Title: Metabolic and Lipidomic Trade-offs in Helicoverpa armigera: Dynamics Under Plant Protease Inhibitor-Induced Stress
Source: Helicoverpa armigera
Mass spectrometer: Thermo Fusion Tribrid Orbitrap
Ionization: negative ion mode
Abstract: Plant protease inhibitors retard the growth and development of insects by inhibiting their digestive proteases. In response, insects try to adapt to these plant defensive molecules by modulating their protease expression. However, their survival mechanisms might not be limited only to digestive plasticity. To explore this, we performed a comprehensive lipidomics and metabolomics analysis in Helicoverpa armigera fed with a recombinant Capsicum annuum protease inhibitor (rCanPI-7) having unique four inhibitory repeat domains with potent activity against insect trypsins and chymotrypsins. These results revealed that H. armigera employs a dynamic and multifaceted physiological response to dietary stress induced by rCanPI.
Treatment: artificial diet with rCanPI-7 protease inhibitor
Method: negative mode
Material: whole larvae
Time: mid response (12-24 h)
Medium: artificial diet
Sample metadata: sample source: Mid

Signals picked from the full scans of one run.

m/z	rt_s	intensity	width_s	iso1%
451.271	89	2.4e4	11	31
560.300	89	2.0e4	18	39
525.335	89	1.9e4	21	-
301.239	89	1.6e4	14	-
465.323	89	1.6e4	21	-
669.151	89	1.2e4	12	-
491.242	89	1.2e4	14	-
505.201	89	1.1e4	12	-
260.874	89	9.7e3	27	-
405.242	91	6.6e4	12	27
248.961	91	3.3e4	18	-
468.897	91	2.0e4	9	-
394.892	91	1.8e4	14	-
400.910	91	1.8e4	14	-
481.318	91	1.7e4	21	-
450.264	91	1.3e4	11	-
432.261	91	1.3e4	9	-
520.911	91	1.1e4	7	-
299.260	91	1.1e4	64	-
545.277	92	7.6e4	12	38
582.343	92	6.5e4	11	29
448.248	92	6.2e4	12	18
275.169	92	5.0e4	16	-
413.255	92	4.8e4	14	23
317.212	92	4.2e4	16	26
316.948	92	3.9e4	12	-
631.350	92	3.3e4	12	-
384.936	92	3.1e4	12	-
403.226	92	2.9e4	14	-
559.255	92	2.9e4	16	36
378.919	92	2.5e4	11	-
386.292	92	2.3e4	12	-
452.923	92	2.2e4	11	-
604.289	92	1.9e4	16	-
310.932	92	1.7e4	16	-
462.880	92	1.5e4	9	-
332.922	92	1.5e4	37	-
590.311	92	1.5e4	11	37
446.907	92	1.5e4	11	-
242.944	92	1.3e4	18	-
386.022	92	1.3e4	35	-
536.885	92	1.2e4	18	-
548.264	92	1.1e4	50	-
403.066	92	1.0e4	11	-
530.868	92	9.9e3	11	-
514.894	92	9.9e3	11	-
326.904	92	9.5e3	11	-
269.213	94	7.2e4	50	-
493.290	94	6.1e4	9	-
619.290	94	4.8e4	16	33
256.192	94	3.8e4	12	-
427.318	94	3.4e4	23	37
785.448	94	1.7e4	16	-
275.202	94	1.6e4	11	-
323.169	94	1.5e4	21	-
361.200	94	1.1e4	7	-
595.268	96	7.8e4	16	25
799.253	96	5.8e4	7	34
679.252	96	4.9e4	11	-
379.157	96	4.3e4	25	-
747.240	96	3.3e4	11	-
867.241	96	3.1e4	11	-
815.227	96	2.5e4	11	-
653.249	96	2.2e4	7	-
725.249	96	2.2e4	14	-
793.237	96	1.8e4	11	-
861.223	96	1.8e4	7	-
596.319	96	1.5e4	12	-
447.144	96	1.3e4	21	-
557.275	96	1.2e4	21	-
557.241	96	1.2e4	11	-
607.311	96	1.0e4	16	-
1191.587	98	3.6e4	12	65
314.168	98	1.9e4	14	-
907.467	98	1.7e4	14	-
298.247	98	1.1e4	55	-
1116.566	99	6.4e4	14	55
1160.531	99	3.0e4	14	-
1138.549	99	2.6e4	16	88
625.416	99	2.4e4	12	-
681.310	99	2.1e4	18	-
595.328	99	2.0e4	14	-
461.280	99	1.9e4	12	-
636.317	99	1.9e4	28	-
481.257	99	1.2e4	18	-
605.334	99	1.2e4	18	-
500.270	99	1.2e4	26	-
423.276	99	1.0e4	16	-
595.335	99	9.8e3	16	-
788.510	101	4.5e4	12	49
699.296	101	2.1e4	19	-
637.433	101	2.0e4	34	-
520.252	103	7.3e4	18	-
474.288	103	7.0e4	7	-
1059.569	103	6.5e4	14	58
520.247	103	6.2e4	25	-
595.318	103	5.0e4	16	-
1112.609	103	4.5e4	12	-
629.334	103	4.4e4	19	31
562.296	103	4.0e4	11	-
474.294	103	3.6e4	12	-
1079.635	103	3.2e4	11	62
786.441	103	3.0e4	11	59
1127.557	103	2.8e4	16	69
475.242	103	2.6e4	14	-
646.278	103	2.5e4	18	-
520.299	103	2.4e4	11	-
586.292	103	2.0e4	14	-
828.488	103	1.9e4	11	-
339.255	103	1.9e4	32	-
579.286	103	1.6e4	16	-
692.274	103	1.5e4	18	-
594.309	103	1.4e4	19	-
622.195	103	1.2e4	21	-
423.197	103	1.0e4	11	-
1070.561	105	1.0e5	14	59
558.226	105	7.8e4	21	28
1017.523	105	7.6e4	16	48
604.222	105	7.0e4	19	25
588.257	105	7.0e4	28	-
680.307	105	5.9e4	18	-
1041.546	105	5.6e4	18	51
502.295	105	5.0e4	16	-
552.288	105	4.4e4	16	26
1092.544	105	3.9e4	16	58
277.218	105	3.6e4	25	-
544.268	105	3.2e4	25	-
408.313	105	2.8e4	12	-
620.194	105	2.2e4	25	-
657.331	105	1.8e4	14	-
619.186	105	1.5e4	25	-
1161.534	105	1.5e4	18	-
717.454	105	1.5e4	7	-
629.501	105	1.5e4	11	-
589.340	105	1.5e4	18	-
812.547	105	1.3e4	14	-
467.302	105	1.2e4	53	-
1195.545	105	1.2e4	18	-
1033.491	105	1.2e4	18	-
534.220	105	1.1e4	19	-
618.237	105	1.1e4	16	-
520.293	107	6.6e4	21	30
474.238	107	4.7e4	16	-
645.306	107	4.5e4	21	36
1039.504	107	4.4e4	19	50
627.432	107	3.6e4	11	51
331.205	107	2.6e4	28	-
532.223	107	2.6e4	26	-
468.273	107	1.9e4	12	-
574.189	107	1.8e4	18	-
832.573	107	1.6e4	9	-
812.510	107	1.5e4	11	-
1055.480	107	1.4e4	18	69
439.285	107	1.2e4	11	-
688.183	107	1.1e4	25	-
588.245	107	1.0e4	18	-
611.242	108	6.3e4	30	-
424.247	108	5.6e4	19	-
383.242	108	5.3e4	14	24
631.517	108	5.0e4	9	42
971.516	108	4.4e4	18	83
378.250	108	3.8e4	11	-
672.209	108	3.7e4	30	34
473.266	108	3.0e4	14	-
576.296	108	2.4e4	21	-
880.548	108	2.2e4	11	71
400.271	108	2.2e4	7	-
475.286	108	2.0e4	14	-
611.490	108	2.0e4	9	-
483.334	108	1.7e4	30	-
578.227	108	1.6e4	34	-
816.381	108	1.5e4	16	-
714.266	108	1.5e4	23	-
572.242	108	1.5e4	21	-
407.257	108	1.5e4	28	-
583.290	108	1.4e4	18	-
634.349	108	1.2e4	18	-
312.972	108	1.2e4	7	-
1086.513	108	1.1e4	18	-
703.336	108	1.0e4	23	-
619.314	108	9.8e3	23	-
311.186	108	9.7e3	12	-
550.316	110	8.2e4	18	32
524.299	110	5.4e4	16	23
453.323	110	2.7e4	18	-
1107.492	110	2.5e4	21	60
1063.528	110	2.3e4	16	80
315.266	110	2.3e4	14	-
667.438	110	1.9e4	9	-
415.180	110	1.7e4	11	-
503.299	110	1.3e4	18	-
872.579	110	1.2e4	9	-
620.275	110	1.1e4	21	-
594.225	110	1.1e4	16	-
559.242	110	1.0e4	19	-
1101.477	110	1.0e4	19	-
830.532	112	6.8e4	11	33
397.227	112	6.1e4	12	-
462.264	112	4.9e4	16	-
626.213	112	4.7e4	28	-
